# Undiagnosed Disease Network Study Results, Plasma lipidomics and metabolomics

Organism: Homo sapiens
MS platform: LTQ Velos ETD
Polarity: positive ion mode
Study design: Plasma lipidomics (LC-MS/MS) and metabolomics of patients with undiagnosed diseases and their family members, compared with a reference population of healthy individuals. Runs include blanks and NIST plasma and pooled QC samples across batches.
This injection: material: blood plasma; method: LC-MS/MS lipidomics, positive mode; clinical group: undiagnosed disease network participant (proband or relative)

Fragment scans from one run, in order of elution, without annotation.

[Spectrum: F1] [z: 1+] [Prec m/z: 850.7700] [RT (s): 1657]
|| Ion m/z || height ||
|| 549.496 || 341 ||
|| 550.471 || 985 ||
|| 551.434 || 999 ||
|| 552.512 || 21 ||
|| 575.477 || 139 ||
|| 576.489 || 465 ||
|| 577.474 || 623 ||
|| 578.476 || 332 ||
|| 579.482 || 345 ||
|| 603.506 || 52 ||
|| 604.484 || 232 ||
|| 605.503 || 314 ||
|| 832.800 || 22 ||
|| 833.691 || 293 ||

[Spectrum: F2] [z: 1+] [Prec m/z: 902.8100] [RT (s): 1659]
|| Ion m/z || height ||
|| 601.949 || 746 ||
|| 602.757 || 999 ||
|| 603.506 || 527 ||
|| 604.394 || 485 ||
|| 605.393 || 189 ||
|| 866.714 || 67 ||
|| 867.733 || 46 ||
|| 884.789 || 491 ||
|| 885.671 || 357 ||

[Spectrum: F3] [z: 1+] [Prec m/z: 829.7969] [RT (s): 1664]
|| Ion m/z || height ||
|| 95.085 || 70 ||
|| 109.101 || 49 ||
|| 121.101 || 27 ||
|| 123.117 || 29 ||
|| 135.117 || 23 ||
|| 225.222 || 104 ||
|| 254.286 || 25 ||
|| 272.297 || 66 ||
|| 523.472 || 468 ||
|| 570.548 || 999 ||

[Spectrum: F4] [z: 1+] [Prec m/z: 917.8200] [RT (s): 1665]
|| Ion m/z || height ||
|| 276.966 || 125 ||
|| 324.201 || 203 ||
|| 425.431 || 80 ||
|| 560.548 || 66 ||
|| 575.596 || 158 ||
|| 577.634 || 297 ||
|| 589.597 || 69 ||
|| 601.932 || 82 ||
|| 602.556 || 57 ||
|| 611.705 || 154 ||
|| 613.561 || 563 ||
|| 615.662 || 68 ||
|| 616.605 || 104 ||
|| 617.616 || 120 ||
|| 621.298 || 84 ||
|| 633.517 || 53 ||
|| 635.541 || 509 ||
|| 636.364 || 54 ||
|| 637.625 || 232 ||
|| 647.612 || 424 ||
|| 648.493 || 59 ||
|| 649.388 || 101 ||
|| 652.830 || 70 ||
|| 653.731 || 78 ||
|| 659.606 || 74 ||
|| 723.898 || 58 ||
|| 741.767 || 69 ||
|| 819.960 || 131 ||
|| 842.087 || 53 ||
|| 856.115 || 53 ||
|| 857.133 || 231 ||
|| 857.864 || 149 ||
|| 881.839 || 171 ||
|| 898.822 || 86 ||
|| 899.833 || 999 ||
|| 900.743 || 385 ||

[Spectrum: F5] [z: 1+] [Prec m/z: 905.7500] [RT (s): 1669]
|| Ion m/z || height ||
|| 599.499 || 72 ||
|| 601.563 || 99 ||
|| 602.608 || 33 ||
|| 603.581 || 126 ||
|| 604.576 || 67 ||
|| 605.569 || 47 ||
|| 606.599 || 34 ||
|| 607.607 || 27 ||
|| 621.535 || 275 ||
|| 622.593 || 36 ||
|| 623.550 || 999 ||
|| 624.571 || 102 ||
|| 625.528 || 779 ||
|| 626.523 || 56 ||
|| 627.562 || 38 ||
|| 649.573 || 73 ||
|| 887.818 || 66 ||
|| 888.805 || 36 ||

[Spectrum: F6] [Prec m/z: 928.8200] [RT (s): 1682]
|| Ion m/z || height ||
|| 203.170 || 21 ||
|| 269.179 || 51 ||
|| 270.103 || 38 ||
|| 287.162 || 117 ||
|| 288.159 || 82 ||
|| 339.357 || 22 ||
|| 340.350 || 23 ||
|| 341.294 || 39 ||
|| 342.203 || 32 ||
|| 603.427 || 40 ||
|| 604.495 || 102 ||
|| 605.517 || 457 ||
|| 606.511 || 999 ||
|| 607.477 || 703 ||
|| 625.479 || 79 ||
|| 626.458 || 219 ||
|| 627.472 || 251 ||
|| 628.465 || 239 ||
|| 629.463 || 245 ||
|| 645.384 || 28 ||
|| 892.999 || 21 ||
|| 893.721 || 41 ||
|| 910.687 || 300 ||
|| 911.725 || 734 ||

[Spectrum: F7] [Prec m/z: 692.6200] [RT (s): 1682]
|| Ion m/z || height ||
|| 244.309 || 28 ||
|| 325.363 || 98 ||
|| 369.322 || 487 ||
|| 370.309 || 999 ||
|| 371.433 || 709 ||
|| 674.571 || 97 ||
|| 675.590 || 542 ||
|| 692.626 || 49 ||

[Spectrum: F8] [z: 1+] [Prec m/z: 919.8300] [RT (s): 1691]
|| Ion m/z || height ||
|| 264.207 || 105 ||
|| 266.014 || 85 ||
|| 337.155 || 67 ||
|| 531.625 || 102 ||
|| 568.515 || 146 ||
|| 577.451 || 233 ||
|| 579.421 || 92 ||
|| 581.619 || 102 ||
|| 590.827 || 113 ||
|| 599.493 || 164 ||
|| 602.680 || 86 ||
|| 603.586 || 90 ||
|| 605.525 || 76 ||
|| 606.597 || 61 ||
|| 614.594 || 112 ||
|| 615.695 || 72 ||
|| 619.540 || 87 ||
|| 624.579 || 62 ||
|| 634.545 || 60 ||
|| 635.572 || 164 ||
|| 636.680 || 94 ||
|| 637.670 || 306 ||
|| 639.189 || 126 ||
|| 642.627 || 68 ||
|| 649.332 || 226 ||
|| 655.580 || 118 ||
|| 680.689 || 60 ||
|| 733.496 || 65 ||
|| 797.412 || 63 ||
|| 832.769 || 146 ||
|| 843.849 || 62 ||
|| 874.594 || 151 ||
|| 883.869 || 90 ||
|| 885.011 || 90 ||
|| 902.062 || 999 ||
|| 902.765 || 107 ||

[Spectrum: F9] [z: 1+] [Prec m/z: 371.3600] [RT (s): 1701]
|| Ion m/z || height ||
|| 135.067 || 326 ||
|| 136.070 || 260 ||
|| 147.182 || 313 ||
|| 148.163 || 300 ||
|| 149.098 || 231 ||
|| 150.143 || 219 ||
|| 161.093 || 371 ||
|| 162.093 || 347 ||
|| 176.121 || 199 ||
|| 189.240 || 247 ||
|| 190.158 || 355 ||
|| 203.192 || 245 ||
|| 204.165 || 328 ||
|| 205.191 || 227 ||
|| 206.221 || 198 ||
|| 215.165 || 321 ||
|| 216.199 || 408 ||
|| 217.240 || 189 ||
|| 218.226 || 204 ||
|| 219.234 || 202 ||
|| 220.268 || 230 ||
|| 229.241 || 202 ||
|| 234.225 || 413 ||
|| 243.248 || 483 ||
|| 244.221 || 999 ||
|| 245.216 || 338 ||
|| 247.281 || 192 ||
|| 248.284 || 298 ||
|| 258.323 || 551 ||
|| 259.270 || 519 ||
|| 260.266 || 670 ||
|| 261.282 || 251 ||
|| 273.262 || 220 ||
|| 274.290 || 517 ||
|| 288.347 || 497 ||
|| 289.343 || 245 ||

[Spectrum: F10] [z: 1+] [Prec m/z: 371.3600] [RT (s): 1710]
|| Ion m/z || height ||
|| 135.081 || 445 ||
|| 136.030 || 357 ||
|| 147.006 || 316 ||
|| 147.981 || 313 ||
|| 149.038 || 316 ||
|| 150.021 || 278 ||
|| 161.045 || 428 ||
|| 162.044 || 570 ||
|| 163.007 || 303 ||
|| 176.067 || 315 ||
|| 189.050 || 324 ||
|| 190.151 || 424 ||
|| 191.071 || 245 ||
|| 203.114 || 338 ||
|| 204.079 || 496 ||
|| 215.102 || 327 ||
|| 216.082 || 409 ||
|| 217.103 || 280 ||
|| 220.132 || 300 ||
|| 230.126 || 325 ||
|| 233.181 || 269 ||
|| 234.149 || 537 ||
|| 235.207 || 296 ||
|| 243.092 || 393 ||
|| 244.153 || 999 ||
|| 245.147 || 511 ||
|| 248.165 || 281 ||
|| 258.148 || 577 ||
|| 259.175 || 688 ||
|| 260.179 || 847 ||
|| 261.173 || 437 ||
|| 274.166 || 508 ||
|| 275.263 || 363 ||
|| 287.198 || 274 ||
|| 288.182 || 687 ||
|| 289.187 || 487 ||

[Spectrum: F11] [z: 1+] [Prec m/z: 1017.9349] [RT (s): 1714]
|| Ion m/z || height ||
|| 243.201 || 36 ||
|| 287.223 || 29 ||
|| 369.270 || 999 ||
|| 493.461 || 92 ||
|| 565.413 || 65 ||
|| 647.522 || 234 ||
|| 649.529 || 611 ||
|| 661.629 || 27 ||
|| 729.486 || 46 ||
|| 737.622 || 37 ||

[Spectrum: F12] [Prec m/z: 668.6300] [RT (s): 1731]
|| Ion m/z || height ||
|| 252.125 || 41 ||
|| 283.244 || 242 ||
|| 284.225 || 52 ||
|| 301.255 || 52 ||
|| 311.304 || 343 ||
|| 313.348 || 39 ||
|| 369.333 || 452 ||
|| 370.431 || 999 ||
|| 371.348 || 712 ||
|| 381.443 || 38 ||
|| 437.332 || 38 ||
|| 480.303 || 47 ||
|| 489.531 || 52 ||
|| 538.376 || 95 ||
|| 541.317 || 39 ||
|| 568.544 || 93 ||
|| 569.407 || 46 ||
|| 571.980 || 41 ||
|| 581.581 || 41 ||
|| 583.273 || 64 ||
|| 584.228 || 49 ||
|| 594.426 || 40 ||
|| 595.470 || 76 ||
|| 606.459 || 50 ||
|| 608.362 || 67 ||
|| 610.269 || 117 ||
|| 611.507 || 55 ||
|| 632.474 || 43 ||
|| 633.488 || 66 ||
|| 635.407 || 45 ||
|| 636.386 || 40 ||
|| 650.640 || 322 ||
|| 651.619 || 226 ||
|| 652.477 || 37 ||
|| 659.333 || 90 ||
|| 660.276 || 56 ||

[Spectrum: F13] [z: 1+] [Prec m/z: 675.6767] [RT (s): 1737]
|| Ion m/z || height ||
|| 114.968 || 110 ||
|| 135.118 || 123 ||
|| 207.143 || 111 ||
|| 261.287 || 121 ||
|| 305.246 || 691 ||
|| 306.248 || 999 ||
|| 307.249 || 294 ||
|| 366.677 || 103 ||
|| 370.353 || 206 ||
|| 371.357 || 183 ||
|| 376.848 || 123 ||
|| 406.247 || 136 ||
|| 429.365 || 130 ||
|| 481.040 || 115 ||
|| 575.851 || 103 ||

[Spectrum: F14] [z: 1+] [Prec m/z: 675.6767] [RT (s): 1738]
|| Ion m/z || height ||
|| 233.258 || 31 ||
|| 305.215 || 531 ||
|| 306.194 || 999 ||
|| 307.324 || 360 ||
|| 369.325 || 718 ||
|| 370.369 || 36 ||
|| 371.424 || 53 ||
|| 455.519 || 27 ||
|| 491.575 || 29 ||
|| 507.478 || 35 ||
|| 524.044 || 23 ||
|| 611.617 || 26 ||
|| 617.397 || 25 ||
|| 657.522 || 109 ||
|| 658.634 || 65 ||

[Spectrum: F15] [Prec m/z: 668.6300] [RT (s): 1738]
|| Ion m/z || height ||
|| 311.303 || 55 ||
|| 369.276 || 999 ||
|| 370.349 || 197 ||
|| 371.360 || 66 ||
|| 605.486 || 22 ||
|| 610.423 || 39 ||
|| 632.833 || 22 ||
|| 650.684 || 64 ||
|| 651.570 || 50 ||
|| 660.424 || 24 ||

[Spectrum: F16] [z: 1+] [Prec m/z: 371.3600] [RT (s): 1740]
|| Ion m/z || height ||
|| 135.096 || 348 ||
|| 147.035 || 311 ||
|| 148.046 || 329 ||
|| 149.058 || 322 ||
|| 150.063 || 247 ||
|| 161.070 || 431 ||
|| 162.051 || 473 ||
|| 175.092 || 308 ||
|| 176.097 || 300 ||
|| 189.114 || 290 ||
|| 190.076 || 411 ||
|| 203.150 || 322 ||
|| 204.099 || 477 ||
|| 205.122 || 240 ||
|| 206.195 || 258 ||
|| 215.146 || 323 ||
|| 216.112 || 568 ||
|| 217.131 || 269 ||
|| 220.240 || 269 ||
|| 230.167 || 341 ||
|| 233.174 || 281 ||
|| 234.185 || 443 ||
|| 243.148 || 510 ||
|| 244.170 || 999 ||
|| 245.172 || 423 ||
|| 248.216 || 239 ||
|| 257.174 || 272 ||
|| 258.176 || 659 ||
|| 259.203 || 538 ||
|| 260.207 || 836 ||
|| 261.188 || 292 ||
|| 273.251 || 242 ||
|| 274.215 || 571 ||
|| 288.257 || 664 ||
|| 289.260 || 324 ||
|| 314.252 || 286 ||

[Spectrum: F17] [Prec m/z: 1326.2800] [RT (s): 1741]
|| Ion m/z || height ||
|| 619.339 || 453 ||
|| 674.586 || 387 ||
|| 729.775 || 392 ||
|| 926.064 || 191 ||
|| 984.272 || 235 ||
|| 1044.770 || 999 ||
|| 1106.255 || 82 ||
|| 1186.356 || 373 ||
|| 1214.440 || 227 ||
|| 1267.786 || 93 ||
|| 1269.800 || 712 ||
|| 1270.731 || 203 ||
|| 1272.138 || 75 ||
|| 1276.908 || 310 ||
|| 1279.152 || 103 ||
|| 1280.782 || 124 ||
|| 1281.987 || 814 ||
|| 1296.052 || 471 ||
|| 1309.012 || 579 ||

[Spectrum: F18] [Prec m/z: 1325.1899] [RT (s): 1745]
|| Ion m/z || height ||
|| 658.660 || 188 ||
|| 673.616 || 475 ||
|| 674.672 || 999 ||
|| 1136.898 || 44 ||
|| 1235.285 || 219 ||
|| 1268.219 || 331 ||
|| 1279.735 || 62 ||
|| 1281.185 || 259 ||
|| 1289.460 || 237 ||
|| 1295.197 || 690 ||
|| 1296.232 || 316 ||
|| 1307.793 || 317 ||

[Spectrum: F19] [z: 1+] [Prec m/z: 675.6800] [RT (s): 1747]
|| Ion m/z || height ||
|| 305.166 || 651 ||
|| 306.175 || 999 ||
|| 307.190 || 402 ||
|| 369.353 || 38 ||
|| 370.314 || 48 ||
|| 371.292 || 37 ||
|| 657.535 || 38 ||

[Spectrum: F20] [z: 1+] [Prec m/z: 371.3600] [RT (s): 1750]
|| Ion m/z || height ||
|| 135.046 || 352 ||
|| 136.022 || 444 ||
|| 147.060 || 301 ||
|| 148.041 || 365 ||
|| 149.047 || 342 ||
|| 150.081 || 289 ||
|| 161.110 || 379 ||
|| 162.065 || 636 ||
|| 176.160 || 280 ||
|| 189.103 || 247 ||
|| 190.123 || 398 ||
|| 191.156 || 283 ||
|| 203.147 || 305 ||
|| 204.155 || 467 ||
|| 205.158 || 268 ||
|| 216.131 || 393 ||
|| 217.142 || 276 ||
|| 220.195 || 341 ||
|| 230.176 || 332 ||
|| 233.202 || 272 ||
|| 234.211 || 520 ||
|| 235.254 || 304 ||
|| 243.172 || 461 ||
|| 244.199 || 999 ||
|| 245.178 || 657 ||
|| 248.275 || 245 ||
|| 258.200 || 563 ||
|| 259.213 || 573 ||
|| 260.187 || 639 ||
|| 261.193 || 439 ||
|| 274.225 || 518 ||
|| 275.250 || 406 ||
|| 287.236 || 246 ||
|| 288.234 || 504 ||
|| 289.325 || 541 ||
|| 314.264 || 261 ||

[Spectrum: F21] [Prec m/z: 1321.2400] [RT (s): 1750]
|| Ion m/z || height ||
|| 496.520 || 116 ||
|| 718.789 || 50 ||
|| 726.526 || 33 ||
|| 751.706 || 188 ||
|| 770.953 || 38 ||
|| 773.604 || 222 ||
|| 829.465 || 83 ||
|| 858.158 || 151 ||
|| 896.865 || 45 ||
|| 988.013 || 150 ||
|| 1050.229 || 213 ||
|| 1105.275 || 37 ||
|| 1129.281 || 48 ||
|| 1188.470 || 42 ||
|| 1213.720 || 41 ||
|| 1235.238 || 123 ||
|| 1245.562 || 46 ||
|| 1260.247 || 111 ||
|| 1262.258 || 37 ||
|| 1263.241 || 205 ||
|| 1266.292 || 70 ||
|| 1279.214 || 62 ||
|| 1285.062 || 73 ||
|| 1286.238 || 105 ||
|| 1289.168 || 214 ||
|| 1303.163 || 999 ||
|| 1304.256 || 215 ||

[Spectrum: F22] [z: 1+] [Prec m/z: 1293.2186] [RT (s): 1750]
|| Ion m/z || height ||
|| 532.463 || 94 ||
|| 563.379 || 187 ||
|| 640.589 || 118 ||
|| 642.944 || 163 ||
|| 711.998 || 144 ||
|| 1011.558 || 182 ||
|| 1022.516 || 117 ||
|| 1036.808 || 182 ||
|| 1039.599 || 244 ||
|| 1041.721 || 999 ||
|| 1057.912 || 178 ||
|| 1059.643 || 377 ||
|| 1081.639 || 233 ||
|| 1084.043 || 116 ||
|| 1093.859 || 156 ||
|| 1097.907 || 120 ||
|| 1102.195 || 135 ||
|| 1109.277 || 88 ||
|| 1112.176 || 118 ||
|| 1115.603 || 96 ||
|| 1121.171 || 135 ||
|| 1123.830 || 191 ||
|| 1126.017 || 154 ||
|| 1127.630 || 206 ||
|| 1179.282 || 165 ||
|| 1182.242 || 155 ||
|| 1205.462 || 174 ||
|| 1208.231 || 189 ||
|| 1232.194 || 177 ||
|| 1232.999 || 493 ||
|| 1233.858 || 283 ||
|| 1238.243 || 180 ||
|| 1238.972 || 96 ||
|| 1257.408 || 134 ||
|| 1274.397 || 269 ||
|| 1275.285 || 501 ||

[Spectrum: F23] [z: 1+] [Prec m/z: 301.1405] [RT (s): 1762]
|| Ion m/z || height ||
|| 111.061 || 71 ||
|| 123.003 || 41 ||
|| 135.105 || 116 ||
|| 153.005 || 51 ||
|| 167.893 || 21 ||
|| 176.103 || 241 ||
|| 185.055 || 95 ||
|| 189.101 || 344 ||
|| 191.054 || 53 ||
|| 201.256 || 64 ||
|| 203.178 || 42 ||
|| 213.143 || 79 ||
|| 219.048 || 143 ||
|| 240.258 || 999 ||
|| 241.110 || 195 ||
|| 243.146 || 58 ||
|| 245.067 || 638 ||
|| 255.277 || 132 ||
|| 259.208 || 90 ||
|| 283.306 || 473 ||

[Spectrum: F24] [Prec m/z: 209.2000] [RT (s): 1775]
|| Ion m/z || height ||
|| 100.115 || 36 ||
|| 139.053 || 124 ||
|| 148.954 || 999 ||
|| 153.199 || 24 ||
|| 166.914 || 468 ||
|| 190.965 || 822 ||
|| 191.875 || 30 ||

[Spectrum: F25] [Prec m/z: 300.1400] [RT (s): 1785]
|| Ion m/z || height ||
|| 109.103 || 82 ||
|| 111.057 || 137 ||
|| 152.132 || 248 ||
|| 157.098 || 55 ||
|| 184.037 || 319 ||
|| 199.986 || 837 ||
|| 227.114 || 85 ||
|| 237.227 || 115 ||
|| 239.951 || 294 ||
|| 241.123 || 522 ||
|| 242.129 || 915 ||
|| 245.007 || 998 ||
|| 257.167 || 189 ||
|| 258.222 || 297 ||
|| 259.071 || 291 ||
|| 268.260 || 83 ||
|| 282.273 || 999 ||
|| 283.282 || 991 ||

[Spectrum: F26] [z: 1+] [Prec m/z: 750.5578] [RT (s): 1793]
|| Ion m/z || height ||
|| 255.094 || 129 ||
|| 269.044 || 124 ||
|| 297.338 || 178 ||
|| 319.150 || 199 ||
|| 321.197 || 477 ||
|| 322.304 || 191 ||
|| 329.385 || 183 ||
|| 380.442 || 132 ||
|| 381.432 || 155 ||
|| 382.236 || 405 ||
|| 390.197 || 246 ||
|| 392.225 || 414 ||
|| 479.191 || 122 ||
|| 494.395 || 230 ||
|| 524.287 || 155 ||
|| 566.595 || 187 ||
|| 609.492 || 181 ||
|| 614.255 || 523 ||
|| 615.213 || 287 ||
|| 626.455 || 596 ||
|| 635.200 || 185 ||
|| 638.298 || 152 ||
|| 663.535 || 258 ||
|| 665.186 || 999 ||
|| 680.350 || 138 ||
|| 687.344 || 365 ||
|| 690.268 || 645 ||
|| 691.335 || 334 ||
|| 692.486 || 204 ||
|| 707.541 || 157 ||
|| 708.705 || 215 ||
|| 715.626 || 213 ||
|| 720.263 || 158 ||
|| 731.626 || 319 ||
|| 732.502 || 980 ||
|| 733.493 || 783 ||

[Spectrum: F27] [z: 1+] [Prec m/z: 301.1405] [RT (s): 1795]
|| Ion m/z || height ||
|| 99.038 || 55 ||
|| 109.149 || 33 ||
|| 113.085 || 73 ||
|| 133.004 || 116 ||
|| 173.174 || 21 ||
|| 185.143 || 24 ||
|| 186.981 || 42 ||
|| 201.163 || 55 ||
|| 202.169 || 58 ||
|| 203.092 || 64 ||
|| 225.108 || 144 ||
|| 240.156 || 952 ||
|| 245.082 || 999 ||
|| 254.825 || 143 ||
|| 273.184 || 39 ||
|| 283.246 || 137 ||

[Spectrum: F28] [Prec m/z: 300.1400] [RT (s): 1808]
|| Ion m/z || height ||
|| 190.217 || 127 ||
|| 212.173 || 228 ||
|| 220.136 || 290 ||
|| 240.198 || 999 ||
|| 240.983 || 208 ||
|| 244.984 || 169 ||
|| 247.190 || 152 ||
|| 282.120 || 435 ||
|| 283.124 || 534 ||

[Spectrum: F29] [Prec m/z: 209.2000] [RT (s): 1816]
|| Ion m/z || height ||
|| 100.101 || 27 ||
|| 138.988 || 107 ||
|| 148.932 || 999 ||
|| 166.916 || 535 ||
|| 182.197 || 85 ||
|| 189.809 || 42 ||
|| 190.949 || 846 ||
|| 191.812 || 24 ||

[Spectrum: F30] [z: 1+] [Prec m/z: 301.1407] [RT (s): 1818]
|| Ion m/z || height ||
|| 158.978 || 48 ||
|| 170.915 || 368 ||
|| 175.879 || 112 ||
|| 183.070 || 48 ||
|| 188.862 || 207 ||
|| 198.921 || 147 ||
|| 205.153 || 222 ||
|| 216.051 || 68 ||
|| 240.253 || 999 ||
|| 240.995 || 26 ||
|| 241.890 || 403 ||
|| 243.185 || 190 ||
|| 245.135 || 566 ||
|| 258.022 || 85 ||
|| 259.047 || 69 ||
|| 283.242 || 418 ||
|| 301.139 || 764 ||
